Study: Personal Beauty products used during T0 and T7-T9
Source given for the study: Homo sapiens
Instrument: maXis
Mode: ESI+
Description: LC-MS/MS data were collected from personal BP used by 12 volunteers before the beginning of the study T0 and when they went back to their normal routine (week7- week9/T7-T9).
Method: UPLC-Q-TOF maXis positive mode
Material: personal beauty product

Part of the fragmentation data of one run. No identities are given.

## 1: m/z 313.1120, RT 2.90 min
117.0847 -- 417; 122.0935 -- 409; 130.9610 -- 591; 134.9912 -- 443; 139.0378 -- 635;
149.0610 -- 756; 150.9691 -- 583; 157.0815 -- 400; 179.0264 -- 322; 197.0306 -- 469;
199.0243 -- 391; 207.0548 -- 383; 211.0416 -- 583; 215.0401 -- 356; 232.0753 -- 174;
248.8965 -- 461; 254.0731 -- 409; 254.7802 -- 156; 255.0691 -- 374; 270.2788 -- 339;
271.0768 -- 417; 273.0837 -- 296; 273.7412 -- 217; 276.9046 -- 356; 287.0595 -- 426;
293.1589 -- 1000; 294.1492 -- 339; 294.1844 -- 435; 310.0216 -- 261; 313.1136 -- 792

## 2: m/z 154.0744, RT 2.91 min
96.0321 -- 84; 99.0775 -- 46; 100.0834 -- 76; 105.0134 -- 56; 105.0371 -- 179;
106.9936 -- 94; 113.9670 -- 80; 114.0435 -- 170; 115.0029 -- 69; 115.0221 -- 57;
118.0654 -- 52; 118.0999 -- 70; 125.0491 -- 85; 125.0947 -- 68; 133.0141 -- 61;
134.0618 -- 82; 135.0949 -- 73; 136.1039 -- 138; 137.1081 -- 55; 137.1244 -- 84;
154.0741 -- 1000

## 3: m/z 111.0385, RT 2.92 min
79.5128 -- 206; 87.0049 -- 279; 89.5073 -- 252; 90.5240 -- 206; 96.0048 -- 213;
98.5130 -- 1000; 98.6012 -- 46; 99.0134 -- 203; 99.1765 -- 40; 99.5094 -- 189

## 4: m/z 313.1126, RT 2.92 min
82.9475 -- 408; 124.9924 -- 472; 139.0340 -- 280; 146.9943 -- 208; 148.9629 -- 624;
149.0575 -- 896; 156.9929 -- 432; 157.0427 -- 472; 157.0833 -- 432; 177.0684 -- 424;
179.0607 -- 360; 181.0775 -- 536; 183.9540 -- 256; 185.0233 -- 312; 189.0964 -- 456;
191.0643 -- 416; 197.0740 -- 344; 198.0324 -- 408; 213.0359 -- 320; 215.0398 -- 472;
229.0533 -- 424; 240.8484 -- 408; 255.0652 -- 704; 256.0724 -- 448; 277.2120 -- 248;
280.0593 -- 344; 289.0668 -- 232; 293.1537 -- 1000; 293.2051 -- 360; 311.1186 -- 440;
313.1140 -- 776

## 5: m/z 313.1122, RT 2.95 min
105.0337 -- 321; 139.0329 -- 298; 141.8151 -- 168; 149.0647 -- 275; 156.9929 -- 252;
157.0800 -- 626; 161.0011 -- 344; 171.0128 -- 366; 173.0492 -- 458; 181.0989 -- 412;
183.2105 -- 336; 191.0560 -- 389; 197.0384 -- 397; 197.2246 -- 76; 198.0267 -- 435;
199.0127 -- 366; 215.0390 -- 1000; 215.0718 -- 115; 217.0355 -- 305; 217.2054 -- 198;
226.9908 -- 298; 235.1156 -- 870; 235.9676 -- 313; 244.0801 -- 427; 253.0470 -- 313;
255.0613 -- 450; 256.1047 -- 359; 280.1257 -- 435; 293.1574 -- 351; 295.1418 -- 450;
297.0917 -- 450; 313.1099 -- 718

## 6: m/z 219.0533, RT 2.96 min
83.0762 -- 105; 93.0784 -- 201; 95.0818 -- 132; 109.1026 -- 165; 110.1016 -- 60;
117.0911 -- 183; 134.0601 -- 408; 136.0812 -- 189; 143.9922 -- 153; 154.0755 -- 1000;
160.9963 -- 90; 174.0971 -- 120; 191.0572 -- 336; 201.1839 -- 180; 202.1438 -- 168;
207.0518 -- 114; 209.0721 -- 318; 219.0536 -- 471

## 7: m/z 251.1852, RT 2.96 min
116.9620 -- 351; 117.0899 -- 1000; 118.0935 -- 333; 125.0970 -- 438; 129.0094 -- 509;
137.1012 -- 438; 153.1238 -- 482; 156.0926 -- 175; 159.9788 -- 281; 165.0336 -- 903;
175.1400 -- 333; 183.0975 -- 535; 189.9970 -- 737; 191.1826 -- 500; 193.1188 -- 658;
198.9260 -- 281; 203.0692 -- 491; 223.0813 -- 588; 235.1136 -- 395; 241.0491 -- 368;
245.0348 -- 316; 251.1857 -- 509

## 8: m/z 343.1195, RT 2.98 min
93.9320 -- 235; 105.0339 -- 173; 112.9930 -- 173; 121.1004 -- 286; 133.0121 -- 188;
136.1184 -- 188; 137.0362 -- 204; 147.9796 -- 169; 153.1239 -- 173; 157.0829 -- 153;
173.0529 -- 251; 191.0573 -- 855; 209.0200 -- 416; 209.0701 -- 565; 209.1093 -- 227;
210.0407 -- 227; 212.0305 -- 161; 227.0351 -- 722; 228.0378 -- 247; 229.0327 -- 490;
245.0350 -- 177; 247.0464 -- 173; 250.0552 -- 188; 275.1113 -- 184; 285.0724 -- 122;
303.1227 -- 161; 305.1405 -- 192; 306.1415 -- 216; 307.1437 -- 1000; 307.9704 -- 153;
308.1483 -- 122; 308.1594 -- 204; 341.1571 -- 118; 341.1929 -- 153; 341.2590 -- 161;
343.1218 -- 310

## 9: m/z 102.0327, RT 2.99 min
79.0170 -- 1000; 88.0212 -- 509; 97.0265 -- 723

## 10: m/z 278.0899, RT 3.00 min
96.0888 -- 113; 115.0031 -- 215; 129.0186 -- 414; 149.0262 -- 204; 157.0468 -- 328;
165.0373 -- 108; 170.0577 -- 253; 189.0391 -- 349; 191.0533 -- 607; 191.0839 -- 301;
192.0965 -- 247; 197.1915 -- 274; 205.0117 -- 215; 205.1000 -- 129; 207.0263 -- 204;
209.0680 -- 97; 213.1291 -- 317; 216.8339 -- 328; 218.1063 -- 285; 219.0553 -- 382;
225.0844 -- 274; 237.0634 -- 1000; 237.1637 -- 86; 247.1870 -- 134; 251.8030 -- 172;
258.2509 -- 296; 259.1334 -- 274; 261.1021 -- 296

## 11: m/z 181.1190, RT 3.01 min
85.1145 -- 226; 113.9630 -- 136; 123.1159 -- 162; 140.0666 -- 81; 141.1297 -- 170;
141.9575 -- 132; 143.9947 -- 162; 159.9665 -- 196; 163.0944 -- 226; 181.1225 -- 1000

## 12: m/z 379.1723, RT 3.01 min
83.8664 -- 133; 107.9616 -- 116; 154.8682 -- 119; 157.0829 -- 1000; 158.0822 -- 104;
159.0876 -- 138; 169.0017 -- 42; 171.0340 -- 94; 191.0592 -- 133; 203.1459 -- 148;
207.0454 -- 173; 209.0565 -- 148; 217.1151 -- 37; 219.0538 -- 328; 219.0822 -- 77;
220.0507 -- 212; 237.0637 -- 316; 238.0678 -- 101; 241.0525 -- 143; 245.0841 -- 338;
250.0949 -- 138; 263.0912 -- 42; 271.0966 -- 114; 320.1103 -- 81; 353.1656 -- 185;
377.1798 -- 136

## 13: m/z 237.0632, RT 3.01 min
74.8760 -- 55; 133.0625 -- 455; 149.1816 -- 64; 151.0254 -- 673; 154.0701 -- 773;
173.0488 -- 336; 175.1797 -- 655; 177.0900 -- 309; 179.0770 -- 354; 189.0393 -- 518;
191.0558 -- 973; 192.0222 -- 364; 197.0325 -- 200; 197.0771 -- 600; 201.1560 -- 473;
204.9549 -- 400; 207.0578 -- 509; 208.0546 -- 391; 209.0709 -- 691; 215.0341 -- 509;
216.0414 -- 536; 219.0518 -- 1000; 219.1617 -- 427; 229.8186 -- 55; 237.0633 -- 736

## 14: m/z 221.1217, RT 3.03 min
95.0490 -- 90; 105.0401 -- 78; 105.0605 -- 118; 133.0511 -- 79; 134.0605 -- 198;
147.0404 -- 81; 149.0211 -- 243; 151.0230 -- 62; 154.0743 -- 1000; 154.1441 -- 36;
155.0142 -- 29; 156.0729 -- 95; 157.0829 -- 45; 165.0374 -- 74; 172.0390 -- 93;
173.0549 -- 71; 174.0501 -- 78; 176.1151 -- 88; 177.0542 -- 513; 188.1220 -- 51;
191.0537 -- 56; 202.1808 -- 25

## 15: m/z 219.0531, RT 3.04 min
111.0781 -- 323; 112.9909 -- 395; 115.0064 -- 228; 123.0488 -- 263; 123.1173 -- 359;
135.0213 -- 419; 143.0659 -- 287; 149.1306 -- 198; 150.0205 -- 263; 154.0751 -- 1000;
156.8363 -- 78; 157.0879 -- 371; 171.0262 -- 96; 189.0393 -- 287; 191.0637 -- 641;
195.0506 -- 395; 198.0887 -- 389; 201.8700 -- 138; 203.1431 -- 144; 208.0804 -- 329;
209.0689 -- 431

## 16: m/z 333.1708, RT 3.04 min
117.0891 -- 66; 127.0906 -- 141; 145.0822 -- 133; 149.0616 -- 207; 157.0835 -- 1000;
158.0871 -- 284; 161.0368 -- 191; 164.0657 -- 130; 197.0716 -- 74; 199.0721 -- 135;
207.0235 -- 109; 207.0721 -- 143; 209.0623 -- 93; 212.0972 -- 146; 229.8939 -- 53;
236.1026 -- 191; 237.0689 -- 122; 247.2277 -- 88; 251.1505 -- 202; 289.1349 -- 141;
305.1198 -- 130; 315.2135 -- 127

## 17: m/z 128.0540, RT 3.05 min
78.0255 -- 457; 87.0252 -- 766; 95.9718 -- 194; 105.0358 -- 394; 111.0843 -- 314;
114.0432 -- 1000; 115.0031 -- 274; 118.1411 -- 109; 126.0505 -- 400

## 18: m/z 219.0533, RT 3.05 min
96.9931 -- 198; 105.0330 -- 256; 109.1016 -- 260; 114.0436 -- 311; 115.0073 -- 227;
119.0895 -- 319; 123.1146 -- 248; 125.0503 -- 240; 130.9974 -- 445; 135.1321 -- 92;
154.0754 -- 1000; 154.9374 -- 181; 172.0363 -- 151; 173.0574 -- 151; 177.0528 -- 185;
187.1688 -- 63; 191.0563 -- 181; 198.0690 -- 214; 209.0743 -- 286

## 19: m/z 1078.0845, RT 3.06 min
85.9179 -- 116; 157.0825 -- 1000; 157.1047 -- 298; 158.0873 -- 177; 159.0925 -- 96;
208.0917 -- 98; 234.8060 -- 61; 250.1746 -- 73; 330.8697 -- 26; 414.7951 -- 56;
415.0624 -- 58; 519.1226 -- 63; 567.8105 -- 38; 578.8110 -- 74; 595.0173 -- 46;
678.7994 -- 48; 688.8954 -- 41; 728.9400 -- 101; 730.6263 -- 25; 757.6925 -- 48;
803.9172 -- 31; 806.0607 -- 51; 888.1956 -- 78; 922.0287 -- 117; 1028.8142 -- 55

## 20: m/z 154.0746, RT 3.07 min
87.0252 -- 87; 94.9888 -- 43; 95.0838 -- 87; 96.0302 -- 94; 105.0379 -- 190;
105.1093 -- 30; 107.0857 -- 84; 109.1047 -- 71; 113.9968 -- 97; 114.0424 -- 254;
115.0435 -- 87; 118.0955 -- 113; 119.0287 -- 25; 121.0260 -- 85; 125.0535 -- 218;
133.0188 -- 87; 134.0565 -- 115; 135.1020 -- 61; 136.1063 -- 245; 139.0401 -- 85;
154.0751 -- 1000

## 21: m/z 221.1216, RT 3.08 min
105.0384 -- 98; 114.0435 -- 180; 146.0655 -- 23; 148.9460 -- 86; 149.0239 -- 182;
149.0504 -- 72; 154.0755 -- 1000; 156.0355 -- 54; 156.0716 -- 67; 156.1448 -- 25;
175.1453 -- 67; 177.0236 -- 72; 177.0542 -- 183; 181.1205 -- 59; 192.0688 -- 68;
197.0518 -- 98; 208.0630 -- 101

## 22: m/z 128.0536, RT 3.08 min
105.0360 -- 263; 105.0624 -- 479; 105.1174 -- 108; 114.0424 -- 1000; 117.0545 -- 309;
126.0550 -- 294

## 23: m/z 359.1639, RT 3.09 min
105.0400 -- 397; 130.9769 -- 199; 155.0933 -- 447; 157.0812 -- 1000; 157.0957 -- 484;
158.0985 -- 311; 163.0714 -- 379; 171.0936 -- 447; 187.0055 -- 205; 187.1116 -- 37;
188.0673 -- 404; 195.0492 -- 323; 195.0810 -- 205; 197.0798 -- 149; 207.0290 -- 317;
207.0491 -- 280; 215.0313 -- 242; 220.9900 -- 224; 224.0058 -- 224; 224.9960 -- 286;
225.0842 -- 329; 227.0010 -- 460; 227.0331 -- 280; 232.1297 -- 428; 243.0782 -- 304;
259.1172 -- 286; 279.9198 -- 304; 285.0924 -- 255; 311.2408 -- 143; 321.0603 -- 224;
323.1173 -- 224; 325.1126 -- 199

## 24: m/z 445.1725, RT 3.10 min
157.0849 -- 187; 160.9862 -- 109; 172.0701 -- 129; 173.0488 -- 333; 173.8585 -- 124;
189.0391 -- 124; 189.0665 -- 152; 191.0508 -- 138; 194.9977 -- 144; 197.2221 -- 118;
199.0270 -- 138; 220.0600 -- 221; 224.9947 -- 158; 231.0285 -- 118; 259.1172 -- 106;
264.9516 -- 152; 266.1405 -- 155; 267.0884 -- 57; 284.1834 -- 80; 293.0624 -- 224;
294.0809 -- 124; 307.1404 -- 83; 308.1132 -- 129; 311.0814 -- 1000; 311.2549 -- 89;
312.0796 -- 103; 312.1042 -- 37; 313.0884 -- 78; 329.0918 -- 514; 330.0951 -- 126;
331.0106 -- 141; 343.1242 -- 164; 346.1283 -- 161; 349.1381 -- 101; 373.9701 -- 106;
443.0607 -- 106

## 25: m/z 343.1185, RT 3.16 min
81.1056 -- 202; 96.9930 -- 303; 151.0324 -- 264; 154.0797 -- 371; 157.0826 -- 242;
163.0720 -- 596; 165.0779 -- 360; 167.0531 -- 292; 171.0310 -- 197; 173.0479 -- 332;
189.0389 -- 242; 189.0827 -- 388; 191.0583 -- 534; 205.0142 -- 275; 209.0260 -- 281;
209.0669 -- 567; 210.0749 -- 264; 211.1337 -- 320; 212.0562 -- 242; 227.0365 -- 449;
228.0314 -- 259; 229.0311 -- 545; 229.0803 -- 180; 243.0811 -- 354; 245.0408 -- 275;
247.0772 -- 185; 269.1031 -- 281; 285.2162 -- 185; 303.7386 -- 163; 305.1504 -- 494;
307.1456 -- 1000; 309.1676 -- 270; 310.2347 -- 275; 341.1161 -- 332; 341.2666 -- 169;
343.1204 -- 848

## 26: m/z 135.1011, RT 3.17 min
99.0795 -- 356; 105.0378 -- 356; 107.0828 -- 245; 113.9606 -- 551; 117.0415 -- 241;
117.0890 -- 481; 130.9654 -- 218; 131.9707 -- 125; 135.0996 -- 1000

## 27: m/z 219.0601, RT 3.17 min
83.0490 -- 167; 109.1005 -- 269; 114.0370 -- 255; 124.8902 -- 20; 125.0769 -- 224;
126.8820 -- 99; 147.0305 -- 214; 149.1303 -- 221; 151.0276 -- 384; 151.0789 -- 194;
154.0757 -- 361; 154.1365 -- 68; 163.0814 -- 238; 177.0904 -- 218; 179.0075 -- 224;
185.1099 -- 126; 189.0444 -- 143; 191.0576 -- 337; 194.9475 -- 112; 201.0880 -- 61;
201.1810 -- 357; 206.0717 -- 231; 207.0496 -- 224; 209.0672 -- 150; 209.0964 -- 122;
219.0603 -- 1000

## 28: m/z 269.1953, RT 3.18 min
117.0925 -- 215; 125.0947 -- 294; 135.0303 -- 243; 135.1003 -- 1000; 135.1227 -- 346;
136.0695 -- 154; 136.1043 -- 271; 143.0703 -- 220; 178.9969 -- 178; 179.1033 -- 196;
185.0314 -- 220; 212.9895 -- 252; 227.0059 -- 332; 229.2068 -- 290; 244.9973 -- 131;
247.2241 -- 210; 251.8531 -- 229; 253.1641 -- 98

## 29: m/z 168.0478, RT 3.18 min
97.0616 -- 972; 107.0544 -- 1000; 107.0832 -- 605; 109.0673 -- 578; 115.0008 -- 761;
121.0652 -- 634; 123.0728 -- 859; 127.0232 -- 944; 131.9524 -- 479; 136.0394 -- 944;
143.9992 -- 901; 145.0341 -- 761; 149.0235 -- 211; 151.0911 -- 127; 151.1107 -- 817;
157.0502 -- 408; 162.0017 -- 634; 165.0422 -- 774

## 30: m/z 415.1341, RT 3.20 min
133.0853 -- 58; 157.0777 -- 40; 171.0311 -- 75; 173.0415 -- 72; 191.0707 -- 74;
205.2563 -- 39; 215.0219 -- 77; 219.0616 -- 1000; 220.0660 -- 185; 220.0894 -- 44;
220.1159 -- 112; 221.0637 -- 60; 221.0874 -- 53; 225.0602 -- 80; 226.0544 -- 80;
227.0389 -- 59; 233.0209 -- 64; 237.0695 -- 157; 238.9301 -- 72; 260.0812 -- 92;
261.0054 -- 34; 278.0303 -- 56; 281.1350 -- 51; 282.2828 -- 55; 303.0358 -- 65;
369.1164 -- 66; 382.9656 -- 49; 397.1549 -- 40; 413.2171 -- 74

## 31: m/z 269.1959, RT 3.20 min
117.0929 -- 286; 133.0646 -- 198; 135.0995 -- 1000; 136.1041 -- 271; 151.0814 -- 229;
154.0748 -- 318; 157.0752 -- 234; 186.0171 -- 250; 191.0204 -- 234; 191.1826 -- 224;
195.0475 -- 286; 209.1223 -- 276; 229.2189 -- 297; 231.2701 -- 120; 235.1361 -- 208;
236.1450 -- 182; 251.1816 -- 312; 253.1373 -- 224

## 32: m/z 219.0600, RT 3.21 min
85.1033 -- 132; 104.8892 -- 157; 105.0358 -- 128; 105.0684 -- 91; 109.0984 -- 91;
112.9928 -- 109; 113.9649 -- 132; 115.0051 -- 159; 123.1147 -- 107; 135.0903 -- 107;
135.1157 -- 109; 137.1290 -- 91; 149.1303 -- 105; 152.1069 -- 173; 154.0155 -- 130;
154.0737 -- 704; 154.0926 -- 139; 163.1119 -- 128; 170.0367 -- 116; 171.0284 -- 205;
173.0441 -- 87; 173.0807 -- 125; 177.0208 -- 155; 177.0605 -- 107; 179.1060 -- 93;
189.0392 -- 137; 191.0585 -- 118; 197.0126 -- 148; 200.1362 -- 139; 201.0372 -- 98;
201.1866 -- 164; 206.0774 -- 123; 207.0540 -- 137; 207.0775 -- 125; 209.0710 -- 187;
219.0606 -- 1000

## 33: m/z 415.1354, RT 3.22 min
128.9868 -- 95; 154.0723 -- 98; 164.9834 -- 56; 166.0884 -- 32; 168.1057 -- 87;
171.0336 -- 126; 191.0578 -- 91; 209.0705 -- 120; 219.0609 -- 1000; 220.0655 -- 143;
221.0825 -- 84; 230.1438 -- 81; 232.1265 -- 96; 234.0569 -- 74; 237.0673 -- 48;
254.8275 -- 54; 257.1048 -- 85; 271.0372 -- 59; 277.1028 -- 59; 280.1292 -- 92;
283.1452 -- 40; 287.0592 -- 60; 289.0262 -- 93; 303.0565 -- 71; 312.9826 -- 78;
316.9023 -- 56; 333.1696 -- 58; 340.8555 -- 59; 355.0991 -- 41; 372.0001 -- 41;
378.7986 -- 23; 392.1903 -- 74; 413.3342 -- 81

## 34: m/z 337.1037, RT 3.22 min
133.0118 -- 269; 136.0486 -- 193; 139.0751 -- 400; 140.0660 -- 379; 154.0649 -- 359;
157.0862 -- 531; 159.2052 -- 152; 167.9898 -- 593; 168.0104 -- 117; 169.1513 -- 166;
173.0493 -- 97; 179.0714 -- 379; 205.1253 -- 290; 218.1588 -- 297; 243.8970 -- 248;
258.0684 -- 283; 259.1394 -- 83; 260.7228 -- 166; 261.2527 -- 90; 278.9890 -- 386;
303.2261 -- 283; 308.1723 -- 303; 314.1373 -- 310; 315.0223 -- 241; 315.9262 -- 124;
319.2834 -- 476; 319.6794 -- 55; 321.0351 -- 248; 321.2952 -- 324; 331.2021 -- 269;
335.2084 -- 359; 335.2339 -- 448; 337.0999 -- 1000

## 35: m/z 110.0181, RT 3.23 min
79.0155 -- 645; 79.0438 -- 263; 87.0018 -- 1000; 88.0239 -- 908; 97.0243 -- 908;
99.0103 -- 790; 99.0973 -- 145; 103.0465 -- 250

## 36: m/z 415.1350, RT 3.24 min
103.0789 -- 47; 121.0653 -- 65; 135.8192 -- 40; 137.1500 -- 102; 140.0687 -- 88;
157.0823 -- 141; 173.0520 -- 68; 191.0644 -- 73; 209.0677 -- 47; 218.0385 -- 60;
219.0619 -- 1000; 219.2055 -- 39; 220.0623 -- 78; 227.0060 -- 124; 234.8057 -- 76;
237.0671 -- 89; 280.0993 -- 60; 282.0825 -- 42; 288.0302 -- 89; 297.1297 -- 66;
311.0618 -- 72; 325.0873 -- 75; 371.1457 -- 73; 389.3687 -- 32

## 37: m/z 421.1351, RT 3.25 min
86.9918 -- 284; 127.1532 -- 168; 157.0827 -- 258; 158.0834 -- 284; 171.0441 -- 337;
173.0492 -- 553; 180.9786 -- 168; 187.8628 -- 290; 189.0363 -- 211; 191.0593 -- 337;
193.0536 -- 290; 208.8838 -- 279; 211.0648 -- 563; 220.0982 -- 232; 226.0096 -- 316;
226.1113 -- 195; 227.1588 -- 279; 241.0400 -- 189; 246.9771 -- 179; 251.0871 -- 216;
260.0492 -- 247; 287.0398 -- 247; 287.9796 -- 284; 289.1075 -- 321; 293.1338 -- 290;
304.9318 -- 368; 305.0515 -- 1000; 307.1507 -- 195; 307.1925 -- 126; 308.0363 -- 137;
328.0656 -- 268; 347.9651 -- 321; 387.0811 -- 311; 403.0043 -- 195; 409.8899 -- 163;
421.1306 -- 253

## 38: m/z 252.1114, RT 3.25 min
87.0270 -- 216; 101.1403 -- 122; 107.0853 -- 223; 115.0094 -- 199; 121.0237 -- 145;
123.0839 -- 145; 126.0460 -- 186; 129.0116 -- 223; 133.0899 -- 257; 134.0572 -- 182;
147.0209 -- 172; 149.0576 -- 223; 154.0735 -- 1000; 156.2043 -- 108; 165.0333 -- 199;
189.1265 -- 122; 193.1144 -- 132; 205.0684 -- 182; 211.0645 -- 159; 222.1024 -- 162;
223.0723 -- 432; 235.1593 -- 257; 235.2111 -- 206

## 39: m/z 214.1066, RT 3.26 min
125.9902 -- 853; 131.9684 -- 515; 133.0647 -- 927; 148.9872 -- 647; 154.9636 -- 941;
157.0790 -- 824; 167.0686 -- 603; 169.9694 -- 794; 172.0936 -- 1000; 185.0180 -- 721;
189.0199 -- 500; 191.0562 -- 382; 194.0687 -- 735; 214.1052 -- 662

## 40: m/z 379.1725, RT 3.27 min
117.0910 -- 154; 148.9872 -- 90; 157.0826 -- 1000; 158.0834 -- 147; 159.0924 -- 180;
179.0635 -- 120; 181.1285 -- 154; 191.0672 -- 158; 196.0595 -- 211; 199.0522 -- 203;
204.0761 -- 165; 209.1626 -- 147; 214.9263 -- 229; 219.0525 -- 143; 232.0690 -- 162;
233.0604 -- 139; 245.0752 -- 169; 247.0805 -- 222; 250.0851 -- 162; 251.0462 -- 237;
251.0903 -- 94; 253.0978 -- 173; 261.0119 -- 199; 268.0216 -- 184; 271.0603 -- 139;
274.0799 -- 211; 275.2561 -- 218; 283.0885 -- 184; 299.0140 -- 147; 317.2033 -- 308;
333.0137 -- 158; 361.1299 -- 150; 361.3264 -- 124; 362.1961 -- 117; 363.3131 -- 147;
364.3142 -- 199
